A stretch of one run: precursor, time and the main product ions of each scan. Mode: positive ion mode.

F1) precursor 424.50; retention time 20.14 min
> 112.8955 = 1.000
> 114.8929 = 0.372
> 133.0888 = 0.617
> 141.0910 = 0.337
> 147.0658 = 0.482
> 149.0233 = 0.941
> 171.1379 = 0.464
> 185.1205 = 0.495
> 201.0491 = 0.429
> 221.0830 = 0.385
> 262.7608 = 0.420
> 271.1530 = 0.741
> 297.2796 = 0.669
> 307.1955 = 0.364
> 341.0156 = 0.736
> 342.0313 = 0.399
> 369.1207 = 0.330
> 371.2836 = 0.331
> 395.3728 = 0.477
> 397.2928 = 0.566
> 398.2945 = 0.346
> 401.2064 = 0.848
> 405.2239 = 0.554
> 405.3220 = 0.552
> 407.3363 = 0.715
> 409.2643 = 0.646
> 409.3417 = 0.333
> 410.2821 = 0.313
> 410.4274 = 0.347
> 415.1551 = 0.370
> 417.0806 = 0.315
> 418.3890 = 0.424
> 419.2663 = 0.337
> 419.3139 = 0.389
> 420.2650 = 0.319
> 422.3383 = 0.711

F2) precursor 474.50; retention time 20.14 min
> 112.8952 = 0.215
> 114.8924 = 0.129
> 133.0841 = 0.112
> 147.0646 = 0.256
> 207.0319 = 0.153
> 221.0853 = 0.266
> 262.7572 = 0.165
> 281.0518 = 0.141
> 295.1032 = 0.167
> 296.1015 = 0.121
> 320.7157 = 0.123
> 324.9974 = 0.123
> 336.6899 = 0.138
> 341.0184 = 1.000
> 342.0195 = 0.305
> 343.0126 = 0.225
> 369.1215 = 0.314
> 419.3391 = 0.113
> 429.0872 = 0.625
> 430.0903 = 0.275
> 431.0850 = 0.211
> 441.3232 = 0.260
> 445.1188 = 0.932
> 446.1187 = 0.498
> 447.1084 = 0.342
> 451.3198 = 0.112
> 457.3048 = 0.108
> 458.3423 = 0.147
> 459.2764 = 0.250
> 460.1643 = 0.166
> 460.2662 = 0.104
> 462.1526 = 0.147
> 463.1508 = 0.137
> 465.3384 = 0.205
> 467.1812 = 0.182
> 471.3310 = 0.114

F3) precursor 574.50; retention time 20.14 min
> 89.0603 = 0.119
> 133.0850 = 0.279
> 147.0688 = 0.079
> 177.1130 = 0.153
> 221.0848 = 0.052
> 221.1394 = 0.063
> 239.1510 = 0.052
> 262.7552 = 0.066
> 370.1375 = 0.074
> 371.2275 = 0.487
> 372.2357 = 0.060
> 415.2506 = 0.449
> 416.2569 = 0.054
> 479.3900 = 0.052
> 496.4169 = 0.063
> 496.4478 = 0.069
> 540.4211 = 0.059
> 550.6260 = 0.221
> 551.6334 = 0.168
> 552.2339 = 0.056
> 552.4908 = 0.092
> 555.2495 = 0.059
> 556.2827 = 0.071
> 556.4412 = 1.000
> 557.4423 = 0.583
> 558.4451 = 0.156
> 559.3464 = 0.063
> 559.4447 = 0.079
> 560.3561 = 0.119
> 561.3567 = 0.160
> 562.3873 = 0.080
> 563.4723 = 0.100
> 564.6223 = 0.064
> 567.3300 = 0.207
> 569.3779 = 0.057
> 570.4458 = 0.134

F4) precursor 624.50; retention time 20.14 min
> 89.0593 = 0.077
> 133.0862 = 0.141
> 177.1127 = 0.082
> 221.0839 = 0.140
> 267.0004 = 0.063
> 281.0538 = 0.165
> 295.1111 = 0.058
> 355.0714 = 0.576
> 356.0714 = 0.190
> 357.0645 = 0.148
> 371.1153 = 0.087
> 400.9925 = 0.055
> 415.2529 = 0.260
> 416.2571 = 0.096
> 459.2787 = 0.239
> 460.2775 = 0.061
> 540.4460 = 0.171
> 556.4329 = 0.061
> 561.3769 = 0.085
> 600.4686 = 0.713
> 601.4674 = 0.493
> 602.4673 = 0.122
> 605.4009 = 0.088
> 606.3995 = 0.054
> 607.2131 = 0.082
> 610.1874 = 0.958
> 611.1842 = 0.546
> 611.3509 = 0.116
> 612.1869 = 0.518
> 613.1874 = 0.210
> 613.3427 = 0.082
> 614.1797 = 0.137
> 614.4808 = 0.064
> 620.4382 = 0.067
> 621.3962 = 1.000
> 622.3978 = 0.482

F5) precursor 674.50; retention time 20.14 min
> 133.0847 = 0.077
> 177.1150 = 0.066
> 221.0815 = 0.082
> 336.6876 = 0.064
> 338.6874 = 0.062
> 341.0210 = 0.132
> 342.0196 = 0.059
> 355.0704 = 0.129
> 356.0735 = 0.061
> 369.1253 = 0.078
> 429.0870 = 0.226
> 430.0914 = 0.094
> 431.0866 = 0.130
> 503.3075 = 0.171
> 584.4703 = 0.226
> 585.4819 = 0.106
> 605.4031 = 0.215
> 651.4050 = 0.127
> 652.4197 = 0.086
> 655.3743 = 0.201
> 656.3991 = 0.101
> 657.3758 = 0.086
> 658.5050 = 0.173
> 659.5147 = 0.101
> 660.5401 = 0.060
> 661.6002 = 0.068
> 663.4473 = 0.184
> 664.4550 = 0.155
> 665.4204 = 1.000
> 666.4148 = 0.296
> 667.4156 = 0.229
> 668.4742 = 0.071
> 669.3920 = 0.102
> 672.5076 = 0.231

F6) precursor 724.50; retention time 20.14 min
> 133.0845 = 0.171
> 184.0724 = 0.146
> 262.7593 = 0.143
> 547.3430 = 0.173
> 628.5046 = 1.000
> 629.4987 = 0.628
> 630.5015 = 0.148
> 644.4844 = 0.150
> 649.4402 = 0.325
> 701.2844 = 0.258
> 701.4482 = 0.285
> 702.4035 = 0.156
> 702.5419 = 0.639
> 703.3833 = 0.155
> 703.4777 = 0.311
> 704.4032 = 0.259
> 704.4257 = 0.207
> 705.5035 = 0.301
> 705.5757 = 0.235
> 708.4821 = 0.484
> 709.4435 = 0.903
> 710.4374 = 0.459
> 711.4776 = 0.288
> 712.4247 = 0.156
> 714.4193 = 0.197
> 716.5209 = 0.315
> 716.5735 = 0.236
> 717.5153 = 0.421
> 718.5163 = 0.277
> 719.5029 = 0.184
> 720.4461 = 0.224
> 721.4523 = 0.198
> 721.6483 = 0.198
> 722.4376 = 0.210
> 722.5135 = 0.316
> 724.4965 = 0.263

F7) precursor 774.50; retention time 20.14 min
> 133.0883 = 0.108
> 184.0746 = 0.136
> 281.0528 = 0.250
> 283.0406 = 0.101
> 355.0707 = 0.105
> 503.1171 = 0.099
> 504.1026 = 0.099
> 672.5392 = 0.381
> 673.5343 = 0.152
> 693.4688 = 0.153
> 716.5499 = 0.169
> 752.5057 = 0.140
> 753.4734 = 0.199
> 754.4783 = 0.102
> 754.5189 = 0.115
> 755.3428 = 0.127
> 755.4948 = 0.128
> 756.4736 = 0.102
> 757.4489 = 0.204
> 758.2255 = 1.000
> 759.2097 = 0.850
> 759.3780 = 0.102
> 759.5639 = 0.166
> 760.2192 = 0.464
> 760.5634 = 0.476
> 761.2216 = 0.270
> 761.5527 = 0.174
> 762.2094 = 0.174
> 762.4721 = 0.103
> 762.5383 = 0.115
> 763.2700 = 0.141
> 763.5671 = 0.110
> 765.4761 = 0.205
> 766.5409 = 0.167

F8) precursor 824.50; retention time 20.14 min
> 112.8972 = 0.163
> 184.0758 = 0.237
> 355.0704 = 0.165
> 447.6596 = 0.184
> 472.5741 = 0.260
> 571.6224 = 0.170
> 605.6862 = 0.187
> 610.6618 = 0.228
> 626.6215 = 0.395
> 717.5303 = 0.174
> 800.5268 = 0.306
> 801.5025 = 0.570
> 801.6780 = 0.307
> 802.5055 = 0.232
> 803.5184 = 0.245
> 804.5582 = 0.371
> 804.6346 = 0.170
> 805.5228 = 0.184
> 811.5126 = 0.667
> 812.5137 = 0.498
> 812.6307 = 0.216
> 813.3589 = 0.201
> 813.5054 = 0.188
> 813.6554 = 0.388
> 814.6282 = 0.234
> 815.6949 = 0.341
> 817.5153 = 0.248
> 817.6102 = 0.375
> 818.5565 = 0.186
> 820.5979 = 1.000
> 821.6079 = 0.672

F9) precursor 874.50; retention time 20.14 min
> 470.5662 = 0.306
> 542.5105 = 0.295
> 546.5074 = 0.575
> 560.4899 = 0.545
> 592.5234 = 0.379
> 597.5162 = 0.325
> 602.4848 = 0.310
> 604.4683 = 0.329
> 618.4379 = 0.537
> 620.4385 = 0.427
> 632.3946 = 0.582
> 642.5104 = 0.300
> 647.5582 = 0.417
> 650.5225 = 0.341
> 652.5331 = 0.493
> 668.4821 = 0.693
> 671.4501 = 0.307
> 673.4468 = 0.483
> 709.5214 = 0.298
> 738.3611 = 0.281
> 753.5725 = 0.470
> 776.5048 = 0.288
> 804.5997 = 0.317
> 850.5534 = 0.757
> 854.5740 = 0.437
> 856.5450 = 1.000
> 856.6932 = 0.389
> 859.4319 = 0.477
> 862.6560 = 0.437
> 864.6919 = 0.458
> 865.6306 = 0.523
> 866.6483 = 0.460
> 868.4941 = 0.524
> 869.6595 = 0.392
> 870.5219 = 0.436
> 872.4689 = 0.305

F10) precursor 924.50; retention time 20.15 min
> 544.5040 = 0.180
> 687.4163 = 0.209
> 690.3801 = 0.297
> 691.4178 = 0.239
> 692.3690 = 0.291
> 694.3685 = 0.466
> 696.3633 = 0.305
> 698.3712 = 0.204
> 708.3417 = 0.235
> 710.3652 = 0.310
> 712.3427 = 0.184
> 748.3387 = 0.181
> 750.3352 = 0.243
> 764.2908 = 0.268
> 766.3016 = 0.466
> 768.3056 = 0.321
> 770.3008 = 0.322
> 782.2673 = 0.201
> 784.2735 = 0.255
> 801.3361 = 0.155
> 812.2712 = 0.203
> 826.2520 = 0.237
> 840.2446 = 0.272
> 842.2493 = 0.248
> 844.2215 = 0.168
> 880.2197 = 0.253
> 905.4493 = 0.199
> 906.2471 = 0.166
> 906.6602 = 0.724
> 907.2604 = 0.273
> 907.6360 = 0.166
> 908.6694 = 0.208
> 921.5354 = 0.302
> 921.7311 = 0.226
> 922.0149 = 1.000
> 922.6459 = 0.250

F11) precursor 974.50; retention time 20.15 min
> 112.8942 = 0.345
> 334.6978 = 0.483
> 468.5739 = 0.408
> 472.5733 = 0.392
> 636.4235 = 0.418
> 638.3966 = 0.341
> 676.4043 = 0.787
> 692.3475 = 0.397
> 694.3837 = 0.476
> 696.3737 = 0.457
> 698.3658 = 0.360
> 704.3695 = 0.318
> 712.3514 = 0.685
> 770.3082 = 0.397
> 826.2619 = 0.712
> 858.2119 = 0.355
> 860.2128 = 0.684
> 898.2136 = 0.451
> 900.1969 = 0.453
> 902.1901 = 0.679
> 904.1844 = 0.496
> 908.2062 = 0.452
> 914.1802 = 1.000
> 918.1765 = 0.388
> 920.1624 = 0.503
> 928.1479 = 0.367
> 934.1122 = 0.369
> 953.6194 = 0.417
> 958.1824 = 0.373
> 960.1616 = 0.794
> 962.1427 = 0.325
> 964.1342 = 0.539
> 966.5020 = 0.419
> 970.1473 = 0.421
> 972.1329 = 0.775
> 972.8700 = 0.421

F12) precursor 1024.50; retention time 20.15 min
> 112.8992 = 0.253
> 556.4748 = 0.310
> 560.4999 = 0.311
> 634.4206 = 0.331
> 662.4374 = 0.541
> 676.3991 = 0.342
> 692.3669 = 0.346
> 710.3609 = 0.808
> 712.3542 = 0.318
> 866.2186 = 0.309
> 870.2469 = 0.697
> 936.1364 = 0.769
> 940.1649 = 0.322
> 942.1801 = 0.486
> 954.1864 = 0.568
> 964.1150 = 0.326
> 974.1445 = 0.330
> 1002.6272 = 0.998
> 1003.1645 = 0.333
> 1004.1284 = 0.416
> 1006.1060 = 0.459
> 1006.2866 = 1.000
> 1007.4024 = 0.667
> 1008.0644 = 0.338
> 1008.0993 = 0.378
> 1010.0813 = 0.584
> 1010.1835 = 0.250
> 1010.7278 = 0.589
> 1012.6718 = 0.251
> 1015.1149 = 0.502
> 1016.4774 = 0.251
> 1018.1465 = 0.251
> 1018.6578 = 0.251
> 1019.5145 = 0.252
> 1019.7354 = 0.335
> 1022.6542 = 0.465

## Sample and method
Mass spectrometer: TripleTOF 5600+
Method: SWATH positive mode
Run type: blank
Study: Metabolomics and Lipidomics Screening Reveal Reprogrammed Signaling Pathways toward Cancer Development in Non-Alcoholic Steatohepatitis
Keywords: NASH, HCC, Cancer, Metabolomics
Repository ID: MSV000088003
